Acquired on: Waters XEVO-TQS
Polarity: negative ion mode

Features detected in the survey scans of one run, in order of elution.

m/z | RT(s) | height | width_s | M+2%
127.973 | 224 | 1.6e6 | 45 | -
478.659 | 224 | 1.6e6 | 50 | -
156.783 | 224 | 1.5e6 | 42 | -
499.079 | 224 | 1.5e6 | 140 | -
265.169 | 224 | 1.4e6 | 24 | -
135.719 | 224 | 1.1e6 | 16 | -
135.975 | 227 | 1.3e6 | 21 | -
114.400 | 227 | 1.1e6 | 18 | -
180.471 | 227 | 1.0e6 | 26 | -
157.039 | 229 | 1.7e6 | 47 | -
232.967 | 229 | 1.7e6 | 26 | -
197.052 | 229 | 1.6e6 | 24 | -
152.237 | 229 | 1.6e6 | 63 | -
266.961 | 229 | 1.5e6 | 34 | -
136.104 | 229 | 1.5e6 | 42 | -
498.695 | 229 | 1.4e6 | 55 | -
498.887 | 229 | 1.4e6 | 69 | -
88.534 | 229 | 1.4e6 | 45 | -
268.882 | 229 | 1.3e6 | 21 | -
367.019 | 229 | 1.2e6 | 26 | -
151.725 | 232 | 1.7e6 | 61 | -
125.604 | 232 | 1.7e6 | 50 | -
248.844 | 232 | 1.5e6 | 21 | -
157.103 | 232 | 1.4e6 | 18 | -
499.015 | 232 | 1.4e6 | 82 | -
201.214 | 232 | 1.3e6 | 34 | -
94.808 | 232 | 1.3e6 | 34 | -
119.137 | 232 | 1.2e6 | 79 | -
170.676 | 232 | 1.2e6 | 16 | -
127.845 | 232 | 1.1e6 | 79 | -
451.134 | 237 | 1.6e6 | 13 | -
123.683 | 237 | 1.4e6 | 61 | -
156.719 | 240 | 1.7e6 | 29 | -
157.167 | 240 | 1.7e6 | 55 | -
498.759 | 240 | 1.5e6 | 50 | -
248.460 | 240 | 7.6e5 | 21 | -
451.070 | 242 | 1.8e6 | 58 | -
151.917 | 242 | 1.2e6 | 34 | -
151.789 | 242 | 1.2e6 | 45 | -
95.000 | 245 | 1.5e6 | 11 | -
93.208 | 245 | 1.3e6 | 29 | -
94.616 | 245 | 1.1e6 | 26 | -
173.236 | 245 | 9.5e5 | 16 | -
451.006 | 248 | 1.5e6 | 45 | -
136.168 | 250 | 1.6e6 | 26 | -
181.175 | 250 | 1.6e6 | 34 | -
158.832 | 250 | 1.3e6 | 40 | -
172.148 | 250 | 1.1e6 | 21 | -
136.680 | 253 | 1.7e6 | 26 | -
89.238 | 253 | 1.3e6 | 47 | -
120.546 | 253 | 1.0e6 | 16 | -
691.427 | 253 | 9.7e5 | 18 | -
127.909 | 256 | 1.7e6 | 63 | -
477.699 | 256 | 1.6e6 | 47 | -
92.759 | 256 | 1.6e6 | 26 | -
128.229 | 256 | 1.4e6 | 95 | -
268.946 | 256 | 9.7e5 | 16 | -
151.981 | 258 | 1.3e6 | 40 | -
266.897 | 258 | 1.2e6 | 18 | -
124.195 | 261 | 1.6e6 | 50 | -
187.193 | 261 | 1.6e6 | 42 | -
227.142 | 261 | 1.4e6 | 29 | -
128.101 | 261 | 1.4e6 | 45 | -
478.787 | 261 | 1.3e6 | 32 | -
187.257 | 261 | 1.2e6 | 32 | -
449.597 | 261 | 1.2e6 | 26 | -
126.180 | 261 | 1.1e6 | 13 | -
164.401 | 261 | 1.0e6 | 34 | -
154.990 | 264 | 1.7e6 | 16 | -
94.872 | 264 | 1.4e6 | 18 | -
451.454 | 264 | 1.3e6 | 32 | -
232.903 | 266 | 1.5e6 | 26 | -
124.067 | 266 | 1.5e6 | 92 | -
186.937 | 266 | 1.4e6 | 90 | -
88.662 | 266 | 1.4e6 | 26 | -
211.073 | 266 | 1.1e6 | 29 | -
170.932 | 266 | 1.0e6 | 47 | -
233.096 | 266 | 1.0e6 | 32 | -
125.860 | 269 | 1.8e6 | 34 | -
156.975 | 269 | 1.6e6 | 42 | -
125.924 | 269 | 1.6e6 | 61 | -
283.606 | 269 | 1.6e6 | 58 | -
227.014 | 269 | 1.5e6 | 21 | -
151.469 | 269 | 1.5e6 | 76 | -
156.783 | 269 | 1.4e6 | 21 | -
116.512 | 269 | 1.3e6 | 26 | -
135.911 | 269 | 1.3e6 | 42 | -
171.956 | 269 | 1.1e6 | 34 | -
284.118 | 271 | 1.6e6 | 58 | -
498.951 | 271 | 9.8e5 | 32 | -
256.334 | 274 | 1.6e6 | 53 | -
256.206 | 274 | 1.5e6 | 61 | -
160.816 | 274 | 1.2e6 | 24 | -
214.658 | 274 | 1.2e6 | 24 | -
196.860 | 274 | 1.1e6 | 26 | -
200.829 | 277 | 1.7e6 | 76 | -
478.659 | 277 | 1.6e6 | 37 | -
211.009 | 277 | 1.6e6 | 16 | -
255.694 | 277 | 1.5e6 | 55 | -
89.302 | 277 | 1.3e6 | 16 | -
